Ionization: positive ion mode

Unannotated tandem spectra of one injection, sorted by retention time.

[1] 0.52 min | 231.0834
{"msms": {"111.0859": 11,"115.0746": 9,"126.9970": 9,"127.0426": 11,"134.0932": 10,"147.0520": 11,"165.0325": 8,"167.0067": 9,"170.1201": 13,"173.0737": 10,"174.0543": 8,"175.0632": 9,"178.0939": 8,"189.0255": 9,"189.0440": 9,"201.9718": 10,"213.0761": 14,"231.0831": 100}}

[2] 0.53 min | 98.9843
{"msms": {"80.9734": 3,"98.9829": 100}}

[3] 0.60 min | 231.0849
{"msms": {"121.0127": 9,"121.1002": 5,"126.0444": 7,"131.0124": 8,"156.9786": 8,"166.9995": 8,"167.0422": 8,"167.0784": 6,"168.0789": 8,"181.0142": 8,"184.1155": 5,"194.1048": 5,"200.0441": 15,"205.0380": 6,"212.0939": 8,"212.9849": 6,"215.0849": 6,"231.0829": 100}}

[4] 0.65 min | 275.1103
{"msms": {"95.0935": 9,"114.0169": 8,"116.0787": 7,"128.0682": 8,"136.9279": 7,"136.9452": 9,"157.0906": 8,"167.0627": 7,"193.1211": 7,"196.0635": 8,"202.0485": 7,"210.0837": 8,"213.1474": 7,"219.0551": 9,"227.1053": 9,"257.1599": 9,"260.1180": 9,"275.1082": 100}}

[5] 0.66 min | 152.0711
{"msms": {"79.0096": 5,"81.0330": 5,"93.0669": 7,"104.0482": 5,"110.0523": 6,"111.0071": 5,"111.0756": 5,"111.9806": 5,"119.0151": 8,"120.0313": 8,"128.0192": 6,"130.0143": 5,"138.0271": 8,"152.0725": 100}}

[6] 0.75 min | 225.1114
{"msms": {"85.0703": 8,"97.0651": 8,"109.0691": 10,"113.0595": 11,"135.0159": 8,"136.1121": 7,"149.0958": 8,"153.0541": 10,"161.0705": 7,"163.0364": 12,"164.1174": 10,"177.9523": 10,"178.0561": 13,"178.0853": 10,"180.0713": 10,"181.1053": 8,"206.0794": 17,"225.1090": 100}}

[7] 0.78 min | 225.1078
{"msms": {"101.0582": 7,"105.0217": 11,"109.0992": 6,"113.9643": 7,"114.9571": 10,"133.0320": 14,"144.0818": 9,"152.0704": 7,"155.0622": 10,"164.1195": 15,"170.0558": 7,"173.0624": 10,"188.0901": 8,"200.9916": 7,"203.0583": 7,"207.0773": 8,"208.0636": 7,"225.1096": 100}}

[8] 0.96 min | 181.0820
{"msms": {"87.0559": 3,"93.0723": 3,"99.0431": 3,"108.0849": 3,"120.9615": 2,"121.0628": 3,"136.0755": 3,"141.9593": 3,"144.9675": 6,"146.0543": 3,"157.9724": 3,"159.9720": 6,"162.0825": 3,"163.0390": 3,"163.1119": 3,"168.0331": 4,"171.0856": 8,"181.0831": 100}}

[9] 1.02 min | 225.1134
{"msms": {"95.0438": 10,"104.9850": 11,"111.0552": 10,"113.1076": 10,"119.0091": 14,"121.0678": 7,"136.9342": 17,"139.1108": 6,"150.0984": 8,"165.0509": 8,"178.0828": 9,"179.0375": 9,"179.0705": 7,"181.0870": 7,"193.9590": 13,"197.1247": 7,"207.1365": 8,"225.1111": 100}}

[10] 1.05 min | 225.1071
{"msms": {"122.0218": 8,"139.0470": 6,"140.0726": 8,"143.0048": 8,"148.0535": 7,"152.0422": 10,"152.0727": 6,"154.0270": 8,"156.0454": 12,"165.0610": 7,"166.0862": 8,"178.0131": 9,"179.0812": 12,"183.1396": 8,"195.9536": 13,"207.1068": 13,"209.1484": 9,"225.1110": 100}}

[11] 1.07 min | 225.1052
{"msms": {"84.0447": 67,"109.0136": 67,"123.0822": 50,"127.0433": 97,"136.0312": 89,"137.0470": 64,"155.0726": 83,"161.9940": 53,"164.0744": 67,"165.0884": 64,"178.0837": 53,"185.0372": 58,"189.0736": 50,"189.1281": 75,"194.0458": 100,"196.0286": 69,"207.0448": 75,"207.0973": 61}}

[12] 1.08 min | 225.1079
{"msms": {"137.0352": 11,"139.0379": 8,"147.0359": 7,"149.0978": 7,"151.0377": 10,"153.0595": 7,"155.0667": 10,"164.0140": 8,"165.0084": 11,"167.0804": 12,"173.0355": 9,"178.0374": 13,"178.0750": 8,"182.0774": 11,"189.0126": 8,"207.0592": 9,"207.0971": 7,"225.1062": 100}}

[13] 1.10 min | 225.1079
{"msms": {"82.0306": 5,"109.0240": 5,"110.0676": 4,"115.0388": 5,"126.0462": 7,"151.0699": 4,"161.0974": 4,"162.0579": 6,"164.0788": 4,"166.0547": 6,"172.9737": 4,"179.0776": 4,"182.0815": 4,"182.9261": 5,"189.0112": 4,"213.0341": 5,"225.1105": 100}}

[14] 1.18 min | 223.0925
{"msms": {"117.0747": 3,"124.0598": 4,"137.0351": 3,"163.0320": 3,"164.0699": 3,"166.0478": 4,"167.0264": 3,"176.0567": 3,"181.0397": 4,"181.0816": 3,"182.0746": 2,"195.0531": 3,"200.9650": 2,"204.0902": 4,"205.0017": 3,"205.0860": 3,"213.9686": 3,"223.0925": 100}}

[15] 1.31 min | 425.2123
{"msms": {"147.0475": 7,"148.0476": 8,"173.0797": 7,"193.0837": 9,"207.0926": 16,"211.0762": 8,"222.1213": 10,"223.0950": 91,"225.1098": 100,"226.1119": 10,"227.1208": 7,"237.1075": 7,"267.1282": 11,"291.0827": 16,"337.1406": 11,"349.0897": 8,"389.1455": 7,"423.1738": 10}}

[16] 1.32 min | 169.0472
{"msms": {"85.0685": 6,"98.9728": 6,"110.9715": 4,"111.0054": 5,"112.9906": 6,"123.0797": 5,"126.0260": 6,"126.0983": 4,"132.0468": 7,"135.1678": 4,"139.0484": 7,"141.0544": 21,"150.0582": 5,"151.0734": 7,"151.1014": 7,"154.9399": 4,"167.1050": 5,"169.0486": 100}}

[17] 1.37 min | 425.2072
{"msms": {"123.0351": 7,"139.0368": 7,"163.0407": 6,"180.9277": 7,"183.1031": 9,"199.0902": 5,"223.0948": 77,"224.1115": 10,"225.0339": 5,"225.1096": 100,"227.1654": 5,"261.1949": 7,"308.9886": 6,"322.1587": 8,"333.3258": 6,"340.0792": 6,"363.9962": 7,"390.1686": 7}}

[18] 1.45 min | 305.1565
{"msms": {"109.0615": 6,"111.0823": 8,"122.0335": 6,"135.0032": 6,"137.0607": 100,"138.0685": 6,"173.0598": 5,"181.0138": 6,"197.0495": 6,"205.0752": 10,"245.1455": 7,"263.1015": 11,"264.9910": 6,"273.1086": 13,"274.0770": 6,"289.1295": 6,"303.1364": 9,"305.1594": 94}}

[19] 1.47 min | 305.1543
{"msms": {"113.0600": 7,"137.0621": 74,"138.0607": 19,"139.0532": 7,"171.0302": 11,"187.0592": 10,"210.0513": 11,"222.7768": 10,"231.0782": 8,"234.0661": 6,"241.9732": 9,"242.9555": 8,"251.1238": 6,"254.0914": 7,"287.0868": 9,"303.0991": 7,"303.1507": 8,"305.1565": 100}}

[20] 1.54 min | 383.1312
{"msms": {"146.0254": 12,"161.0439": 7,"183.1028": 13,"197.0775": 8,"201.0039": 6,"203.1268": 6,"205.0565": 10,"220.0728": 7,"223.0918": 26,"225.1116": 10,"235.1273": 8,"278.0869": 8,"301.0597": 7,"311.0544": 7,"318.0692": 9,"352.1104": 7,"363.1308": 10,"383.1343": 100}}

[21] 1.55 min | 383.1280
{"msms": {"134.0930": 3,"177.0507": 4,"183.1040": 14,"184.0996": 3,"185.0244": 4,"203.0587": 4,"220.0675": 7,"221.1034": 5,"223.0921": 21,"225.1073": 3,"233.0017": 4,"239.0865": 4,"269.0719": 4,"301.0949": 4,"303.0761": 4,"326.1761": 4,"376.1103": 4,"383.1309": 100}}

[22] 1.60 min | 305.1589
{"msms": {"98.9711": 2,"127.0769": 2,"135.0417": 3,"136.1269": 3,"137.0580": 38,"138.0646": 9,"139.0359": 3,"139.0753": 3,"147.0441": 4,"165.0739": 5,"167.0723": 7,"182.0713": 3,"184.0956": 3,"199.0715": 3,"213.0925": 5,"260.0464": 4,"303.1432": 4,"305.1564": 100}}

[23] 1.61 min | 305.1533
{"msms": {"109.0300": 2,"122.0369": 4,"137.0587": 38,"138.0625": 3,"139.0656": 2,"167.0647": 2,"196.0526": 2,"199.0377": 2,"207.1238": 1,"209.0970": 1,"233.0765": 2,"233.1149": 2,"273.1142": 4,"274.0660": 2,"281.0734": 2,"287.1292": 2,"303.1375": 2,"305.1570": 100}}

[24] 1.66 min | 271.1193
{"msms": {"110.0333": 8,"134.0676": 8,"160.0253": 12,"177.0572": 9,"179.0352": 9,"186.0854": 17,"190.9852": 9,"209.0569": 11,"212.0710": 21,"226.0956": 9,"226.1865": 11,"227.0795": 14,"228.1147": 14,"229.0699": 10,"239.0739": 10,"258.0597": 11,"260.0523": 8,"271.1225": 100}}

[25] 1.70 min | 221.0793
{"msms": {"84.9594": 7,"127.0056": 6,"139.1135": 8,"149.0869": 5,"153.0586": 8,"158.0301": 5,"167.0753": 10,"167.1043": 5,"175.1121": 7,"192.1047": 8,"195.0623": 6,"197.9800": 5,"199.0373": 8,"203.9077": 5,"207.0316": 6,"207.0606": 6,"221.0759": 100}}

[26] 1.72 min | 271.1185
{"msms": {"89.0615": 4,"108.0899": 4,"129.0744": 5,"147.0783": 4,"151.0376": 4,"169.0659": 4,"170.9845": 5,"185.0821": 4,"209.0783": 5,"211.0816": 4,"212.0773": 5,"213.0734": 7,"225.1826": 5,"228.1097": 30,"229.1189": 4,"241.0868": 6,"253.1531": 8,"271.1156": 100}}

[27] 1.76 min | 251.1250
{"msms": {"91.0530": 4,"123.0778": 11,"128.0590": 4,"131.0839": 5,"133.0844": 4,"139.0407": 4,"147.0521": 4,"153.0818": 5,"161.0573": 5,"162.0399": 6,"173.0588": 5,"175.0767": 5,"177.0533": 4,"195.0341": 9,"195.0627": 5,"195.1206": 5,"240.0571": 4,"251.1226": 100}}

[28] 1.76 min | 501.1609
{"msms": {"109.0265": 9,"137.0569": 15,"149.9349": 9,"151.0754": 8,"153.1284": 11,"154.0434": 9,"213.0582": 10,"252.1234": 9,"254.0553": 8,"299.1454": 10,"314.1582": 15,"323.1037": 8,"337.1012": 8,"338.1616": 9,"343.0993": 9,"411.0960": 8,"499.1218": 9,"501.1604": 100}}

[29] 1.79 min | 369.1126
{"msms": {"123.0438": 9,"137.0554": 15,"145.0172": 9,"164.0208": 8,"167.0689": 23,"174.1308": 8,"175.0771": 8,"179.0448": 8,"205.0479": 13,"213.0850": 9,"221.0661": 14,"251.0775": 8,"277.0941": 10,"321.1192": 13,"344.1765": 12,"350.1747": 9,"367.1360": 10,"369.1153": 100}}

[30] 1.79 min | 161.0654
{"msms": {"123.0203": 7,"127.0768": 5,"129.0303": 6,"138.0481": 6,"139.0600": 8,"142.9955": 9,"161.0636": 100}}

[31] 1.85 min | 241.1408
{"msms": {"85.0658": 8,"91.0552": 9,"99.0499": 8,"124.0322": 7,"127.0733": 8,"133.0529": 11,"137.0521": 8,"143.0190": 18,"158.9890": 7,"168.0416": 7,"183.0023": 8,"199.0644": 10,"200.0886": 7,"205.0818": 10,"207.0715": 11,"210.0370": 8,"223.1108": 9,"241.1425": 100}}

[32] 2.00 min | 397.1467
{"msms": {"84.9582": 4,"86.0963": 4,"158.1116": 5,"158.9977": 4,"167.0714": 5,"168.0798": 4,"184.0715": 9,"185.0862": 5,"186.0882": 5,"187.0395": 4,"199.0570": 6,"202.0649": 4,"227.0856": 4,"234.0880": 12,"235.0866": 9,"339.0959": 4,"387.1317": 4,"397.1466": 100}}

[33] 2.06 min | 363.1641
{"msms": {"149.0594": 3,"149.0909": 3,"167.0665": 4,"169.0125": 3,"182.0676": 3,"200.0495": 3,"209.0684": 3,"237.0137": 3,"253.1063": 3,"256.1004": 4,"261.7444": 3,"280.1349": 3,"305.1486": 7,"305.1954": 3,"307.1598": 3,"329.0934": 3,"345.1669": 3,"363.1613": 100}}

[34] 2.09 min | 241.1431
{"msms": {"85.0603": 5,"88.9698": 15,"95.0486": 9,"99.0424": 6,"107.0870": 6,"109.0695": 6,"123.0791": 7,"151.0750": 5,"163.0723": 7,"173.0612": 5,"181.0875": 5,"204.0397": 6,"211.1133": 8,"223.1116": 8,"223.1407": 5,"225.1517": 6,"239.0576": 5,"241.1406": 100}}

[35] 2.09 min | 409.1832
{"msms": {"89.0566": 4,"133.0871": 4,"137.0588": 4,"209.0943": 5,"210.0910": 4,"213.0804": 4,"223.0941": 12,"251.1253": 3,"314.1703": 5,"323.1888": 4,"340.0950": 4,"365.1469": 7,"388.6651": 4,"390.1728": 4,"391.1971": 8,"407.1625": 5,"407.2285": 5,"409.1857": 100}}

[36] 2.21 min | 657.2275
{"msms": {"109.0632": 3,"116.0257": 3,"156.0094": 31,"157.0129": 6,"189.0926": 2,"207.1362": 5,"271.0321": 100,"272.0316": 12,"273.0300": 3,"381.1927": 2,"385.1893": 2,"395.1612": 3,"409.1880": 5}}

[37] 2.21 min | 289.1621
{"msms": {"117.0556": 3,"139.0370": 3,"146.0597": 4,"153.0626": 3,"154.0590": 3,"175.1115": 3,"191.1066": 4,"201.0552": 5,"202.0860": 3,"204.0802": 6,"224.1505": 3,"226.1423": 6,"227.1430": 3,"233.0723": 3,"235.1405": 7,"247.1505": 4,"271.1702": 3,"289.1606": 100}}

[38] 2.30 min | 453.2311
{"msms": {"165.0806": 5,"167.0701": 6,"179.0674": 6,"186.0799": 5,"211.0604": 6,"224.0421": 5,"228.0802": 6,"267.1639": 7,"288.1557": 5,"332.1227": 8,"377.0364": 5,"409.1786": 8,"410.1845": 6,"412.2469": 10,"435.2231": 54,"436.2112": 6,"451.2162": 12,"453.2320": 100}}

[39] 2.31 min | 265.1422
{"msms": {"93.0698": 8,"115.0545": 7,"133.9577": 6,"143.0914": 6,"157.1016": 6,"164.0488": 6,"175.0762": 12,"178.0146": 7,"179.0820": 6,"181.0980": 8,"187.1103": 14,"193.0851": 12,"229.1301": 7,"244.0758": 11,"247.0608": 11,"248.0532": 8,"249.1133": 9,"265.1413": 100}}

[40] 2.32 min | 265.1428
{"msms": {"111.0430": 4,"119.0874": 6,"121.0625": 3,"129.0723": 8,"157.1043": 4,"158.0685": 5,"159.1113": 8,"160.1222": 5,"163.0727": 4,"169.0824": 4,"172.0858": 5,"176.0750": 4,"187.1099": 16,"189.0869": 5,"193.0836": 16,"210.1554": 4,"247.1294": 5,"265.1411": 100}}

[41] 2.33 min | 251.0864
{"msms": {"97.0986": 11,"113.0672": 9,"149.0872": 9,"155.0720": 10,"167.0457": 9,"179.0440": 10,"184.0573": 11,"187.0762": 11,"193.0580": 12,"205.0917": 11,"210.1236": 9,"220.0882": 12,"227.0780": 9,"233.0786": 16,"233.1532": 9,"235.0916": 10,"236.0793": 12,"251.0855": 100}}

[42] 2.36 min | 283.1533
{"msms": {"99.0439": 4,"160.9921": 3,"185.0670": 4,"190.0704": 3,"197.0606": 3,"199.1100": 6,"201.1216": 6,"218.0701": 4,"247.0968": 4,"247.1297": 11,"251.0844": 9,"265.1403": 22,"265.1744": 3,"267.1255": 7,"269.0843": 3,"271.0776": 3,"281.1334": 8,"283.1500": 100}}

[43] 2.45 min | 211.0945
{"msms": {"107.0487": 7,"108.0425": 7,"120.0494": 8,"128.9590": 9,"133.1051": 14,"135.0813": 13,"140.0568": 14,"147.1189": 8,"163.0753": 9,"169.1226": 8,"179.0599": 9,"190.1054": 9,"193.0856": 15,"193.1182": 13,"195.0990": 16,"196.0070": 8,"196.1129": 8,"211.0955": 100}}

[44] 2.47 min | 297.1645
{"msms": {"129.0629": 4,"133.0383": 4,"151.0777": 4,"184.0040": 6,"189.0648": 5,"191.0983": 7,"205.1201": 4,"210.0505": 5,"211.1187": 4,"216.9887": 4,"221.1194": 11,"237.0428": 5,"250.1637": 5,"278.1322": 4,"279.1386": 9,"279.1860": 5,"295.1458": 17,"297.1680": 100}}

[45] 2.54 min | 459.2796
{"msms": {"87.0431": 7,"89.0590": 94,"90.0655": 6,"103.0444": 4,"133.0848": 93,"134.0886": 6,"177.1116": 67,"178.1161": 5,"219.0989": 4,"221.1406": 22,"265.1637": 13,"283.1659": 7,"309.1762": 6,"353.2251": 4,"371.2238": 7,"391.1332": 6,"415.2627": 11,"459.2820": 100}}

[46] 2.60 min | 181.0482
{"msms": {"120.0824": 5,"131.0315": 5,"137.0213": 7,"142.0284": 8,"142.0666": 5,"143.0322": 4,"145.0345": 4,"149.0244": 4,"153.0660": 8,"159.0465": 7,"159.0701": 6,"160.0715": 6,"163.1105": 5,"165.0909": 7,"177.1294": 5,"178.0666": 5,"179.0661": 6,"181.0489": 100}}

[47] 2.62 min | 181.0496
{"msms": {"82.0060": 6,"93.0330": 7,"108.0175": 6,"109.0407": 8,"121.0123": 6,"121.1004": 6,"123.0825": 7,"133.0562": 7,"138.0301": 14,"139.0765": 6,"151.0630": 6,"155.0730": 9,"159.0692": 6,"159.1086": 8,"160.0714": 11,"163.0733": 10,"169.0540": 7,"181.0476": 100}}

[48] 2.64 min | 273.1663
{"msms": {"87.0448": 4,"87.0644": 4,"151.0368": 3,"163.0169": 4,"176.1457": 3,"178.9802": 3,"179.1111": 4,"187.0652": 5,"214.0923": 4,"214.1617": 3,"240.0738": 3,"243.0889": 3,"248.9084": 4,"255.0862": 4,"260.0838": 4,"271.1258": 5,"271.1531": 5,"273.1679": 100}}

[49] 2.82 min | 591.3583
{"msms": {"89.0584": 29,"133.0840": 72,"177.1143": 72,"198.0714": 11,"221.1395": 14,"265.1591": 9,"267.1586": 18,"291.1271": 13,"293.1326": 9,"307.1502": 14,"309.1962": 12,"319.1157": 9,"325.2003": 11,"337.1671": 13,"351.1796": 13,"410.2457": 8,"445.1343": 10,"591.3622": 100}}

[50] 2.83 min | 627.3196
{"msms": {"137.0584": 3,"267.1568": 2,"307.1497": 2,"363.1472": 2,"364.1816": 2,"365.1569": 2,"365.1918": 3,"367.1758": 2,"367.2239": 3,"569.3076": 11,"570.3231": 3,"571.3195": 2,"582.1323": 2,"623.0237": 2,"624.0301": 17,"625.0370": 3,"625.3738": 2,"627.3210": 100}}

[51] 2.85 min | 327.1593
{"msms": {"105.0629": 12,"133.0632": 17,"137.0595": 100,"139.0776": 20,"140.1135": 17,"151.0773": 18,"151.1196": 13,"159.0689": 12,"163.0762": 41,"173.1019": 14,"175.0722": 19,"177.0891": 14,"295.1343": 48,"309.1771": 18,"309.2056": 15,"325.1675": 36,"325.2026": 35,"327.1621": 85}}

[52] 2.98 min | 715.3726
{"msms": {"182.0441": 3,"188.0796": 3,"212.1745": 3,"265.1115": 4,"273.1147": 3,"339.1850": 3,"341.1425": 3,"346.0862": 3,"359.1601": 3,"365.2000": 3,"371.1227": 3,"373.2458": 3,"395.1626": 3,"395.2186": 5,"463.2491": 3,"565.1857": 3,"657.3663": 11,"715.3735": 100}}

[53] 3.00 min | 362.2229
{"msms": {"80.0549": 15,"89.0596": 88,"90.0647": 7,"102.0668": 17,"111.0715": 6,"124.0805": 24,"133.0851": 100,"134.0878": 5,"146.0939": 19,"155.0985": 38,"168.1100": 5,"177.1123": 54,"178.1176": 4,"199.1239": 17,"221.1386": 11,"265.1644": 5,"327.2279": 5,"362.2251": 17}}

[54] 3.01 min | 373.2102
{"msms": {"89.0592": 100,"109.0989": 23,"119.0474": 18,"133.0870": 79,"135.1154": 25,"144.0772": 67,"147.0464": 19,"151.0810": 16,"164.1045": 16,"166.0892": 96,"173.0779": 14,"175.1480": 26,"177.1093": 37,"188.1048": 63,"193.1572": 44,"211.1693": 77,"221.1439": 24,"265.1527": 15}}

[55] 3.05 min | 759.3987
{"msms": {"128.0690": 4,"143.0378": 4,"167.0709": 7,"169.0853": 4,"207.0655": 5,"229.1364": 4,"311.1566": 5,"351.1803": 7,"351.2135": 5,"389.2034": 4,"393.2269": 4,"429.2259": 4,"437.2640": 4,"473.6893": 4,"587.2569": 4,"701.3939": 10,"757.4501": 6,"759.3958": 100}}

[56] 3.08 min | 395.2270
{"msms": {"89.0579": 100,"102.0679": 25,"121.0646": 9,"133.0848": 57,"144.0752": 62,"166.0891": 77,"177.1111": 30,"181.0464": 13,"184.1763": 10,"188.1036": 40,"199.1273": 19,"210.1174": 30,"221.1327": 19,"232.1262": 17,"262.1519": 28,"263.1599": 19,"280.1288": 10,"393.1924": 37}}

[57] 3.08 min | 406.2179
{"msms": {"89.0605": 4,"113.9619": 2,"134.0883": 2,"144.0752": 3,"153.0591": 2,"166.0854": 2,"177.1120": 5,"188.1050": 4,"205.0778": 2,"210.1183": 3,"218.0222": 2,"229.0232": 1,"291.1455": 2,"391.1035": 2,"395.2359": 3,"403.7107": 14,"404.2062": 7,"406.2160": 100}}

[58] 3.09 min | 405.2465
{"msms": {"89.0578": 4,"102.0650": 2,"133.0890": 4,"150.0352": 3,"163.1087": 3,"166.0896": 6,"176.0769": 2,"179.0683": 3,"196.1241": 2,"222.1452": 3,"232.1262": 4,"273.0945": 3,"317.1974": 2,"351.1465": 2,"391.1249": 3,"403.1612": 4,"403.2032": 11,"405.2452": 100}}

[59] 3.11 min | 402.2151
{"msms": {"80.0567": 89,"89.0603": 93,"103.0404": 100,"124.0788": 32,"133.0838": 61,"144.0840": 32,"151.0649": 39,"172.0925": 31,"177.1093": 36,"210.1152": 44,"217.0941": 44,"221.0540": 32,"234.1149": 37,"254.1193": 42,"289.1827": 44,"329.1504": 44,"351.2110": 31,"366.1180": 33}}

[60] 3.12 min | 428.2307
{"msms": {"89.0582": 3,"133.0874": 3,"135.0930": 2,"144.0739": 4,"166.0888": 4,"177.1127": 3,"188.1003": 2,"210.1162": 3,"221.1385": 2,"221.1582": 2,"232.1347": 2,"403.7139": 2,"417.2512": 4,"417.7409": 3,"425.2196": 3,"425.7220": 11,"426.2232": 6,"428.2313": 100}}

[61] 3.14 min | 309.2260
{"msms": {"99.0791": 5,"115.0740": 7,"117.0907": 100,"118.0944": 10,"153.0534": 5,"159.0847": 5,"165.0928": 6,"168.0913": 6,"175.1314": 27,"176.1367": 7,"193.0778": 7,"235.0879": 7,"273.1841": 7,"291.1363": 9,"291.1990": 6,"301.1437": 6,"307.1501": 18,"309.2268": 15}}

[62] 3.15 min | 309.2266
{"msms": {"115.0763": 11,"117.0906": 100,"118.0936": 12,"123.0787": 8,"167.1030": 10,"169.0876": 12,"175.1310": 24,"176.1377": 9,"181.0511": 7,"193.1444": 8,"207.0951": 6,"209.1504": 12,"233.1511": 7,"290.1829": 8,"291.1556": 7,"291.1870": 8,"307.1517": 16,"309.2221": 21}}

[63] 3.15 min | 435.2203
{"msms": {"89.0609": 13,"119.0770": 9,"133.0875": 10,"144.0769": 12,"167.0647": 9,"181.0489": 15,"188.1042": 13,"203.0587": 8,"208.1235": 8,"245.0801": 10,"265.0637": 8,"302.1007": 10,"417.1513": 16,"417.2251": 10,"424.7315": 12,"433.2188": 18,"433.2598": 11,"435.2230": 100}}

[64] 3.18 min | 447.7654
{"msms": {"89.0594": 100,"133.0880": 60,"166.0901": 67,"177.1126": 30,"188.1037": 95,"199.1238": 26,"210.1164": 46,"218.1067": 29,"221.1194": 18,"221.1408": 26,"232.1276": 40,"233.0667": 19,"252.1597": 20,"271.1415": 24,"281.0234": 18,"391.2107": 21,"439.2527": 34,"446.2452": 23}}

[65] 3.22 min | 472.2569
{"msms": {"89.0578": 3,"133.0865": 4,"144.0772": 2,"166.0926": 3,"177.1123": 2,"188.0997": 3,"210.1172": 3,"232.1295": 5,"254.1461": 2,"320.1842": 2,"323.1545": 1,"461.2612": 6,"461.7689": 4,"469.1962": 2,"469.2515": 11,"469.7483": 11,"470.2511": 4,"472.2572": 100}}

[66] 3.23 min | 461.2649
{"msms": {"87.0382": 11,"89.0601": 100,"115.0833": 10,"133.0847": 100,"134.0895": 16,"144.0775": 23,"155.0965": 19,"166.0913": 67,"177.1118": 48,"188.1005": 60,"199.1251": 20,"210.1149": 44,"221.1370": 31,"223.0867": 11,"225.1142": 13,"232.1287": 64,"243.1562": 15,"461.2691": 28}}

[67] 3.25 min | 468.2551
{"msms": {"89.0605": 43,"103.0406": 44,"133.0862": 84,"146.0938": 20,"151.0683": 18,"164.1095": 20,"166.0887": 25,"173.0831": 26,"177.1105": 100,"188.1027": 35,"195.0977": 19,"199.1264": 30,"205.1921": 19,"221.1405": 19,"232.1327": 20,"449.2449": 28,"465.2429": 58,"465.2842": 19}}

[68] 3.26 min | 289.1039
{"msms": {"83.0481": 14,"89.0603": 12,"132.1017": 16,"140.0432": 10,"163.0142": 9,"165.0831": 9,"177.0471": 8,"208.9854": 8,"214.0646": 11,"215.1014": 8,"222.0532": 8,"223.0842": 8,"244.1823": 10,"245.1051": 10,"249.1587": 8,"253.1460": 12,"271.0732": 9,"289.1048": 100}}

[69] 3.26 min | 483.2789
{"msms": {"89.0595": 80,"133.0853": 100,"144.0754": 32,"155.0999": 12,"166.0892": 58,"177.1109": 42,"188.1038": 44,"199.1235": 21,"210.1149": 22,"221.1392": 32,"232.1290": 19,"243.1463": 12,"247.1355": 7,"254.1438": 20,"265.1635": 15,"353.2118": 7,"481.2518": 15,"481.2774": 16}}

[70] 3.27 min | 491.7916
{"msms": {"89.0616": 79,"133.0849": 100,"134.0838": 32,"144.0768": 42,"166.0885": 85,"174.0717": 28,"177.1101": 51,"188.1003": 80,"199.1259": 31,"210.1099": 36,"221.1333": 30,"232.1294": 92,"276.1614": 54,"480.8006": 36,"483.2778": 94,"483.7786": 63,"484.2833": 29,"489.2150": 45}}

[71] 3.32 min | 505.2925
{"msms": {"87.0435": 16,"89.0587": 91,"133.0849": 100,"144.0741": 16,"166.0887": 46,"172.0827": 15,"177.1124": 58,"188.1053": 24,"199.1237": 16,"210.1172": 33,"221.1381": 40,"232.1318": 21,"243.1470": 11,"254.1450": 27,"262.1480": 22,"280.1528": 22,"436.2399": 13,"505.2887": 24}}

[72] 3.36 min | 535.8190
{"msms": {"89.0601": 23,"117.0894": 19,"133.0841": 100,"177.1123": 21,"188.1013": 26,"210.1133": 25,"219.1078": 16,"221.1367": 19,"232.1302": 32,"254.1370": 51,"276.1555": 42,"521.2749": 18,"524.8210": 24,"527.3010": 56,"527.8003": 28,"534.1793": 18,"534.2787": 24,"535.8112": 49}}

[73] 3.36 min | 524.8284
{"msms": {"89.0595": 100,"102.0680": 28,"133.0854": 70,"144.0787": 21,"165.0528": 21,"166.0901": 24,"177.1114": 31,"178.1218": 19,"181.0514": 18,"188.1013": 46,"199.1270": 21,"210.1181": 37,"221.1395": 67,"254.1399": 20,"265.1672": 22,"522.2849": 20,"523.1709": 23,"523.2793": 96}}

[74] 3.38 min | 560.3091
{"msms": {"89.0614": 3,"133.0830": 5,"144.0773": 3,"166.0963": 3,"177.1178": 2,"232.1313": 8,"254.1413": 2,"276.1545": 2,"296.1678": 2,"298.1648": 3,"309.1920": 2,"549.3163": 6,"549.8218": 7,"550.3313": 2,"557.2961": 11,"557.8124": 8,"558.3198": 3,"560.3110": 100}}
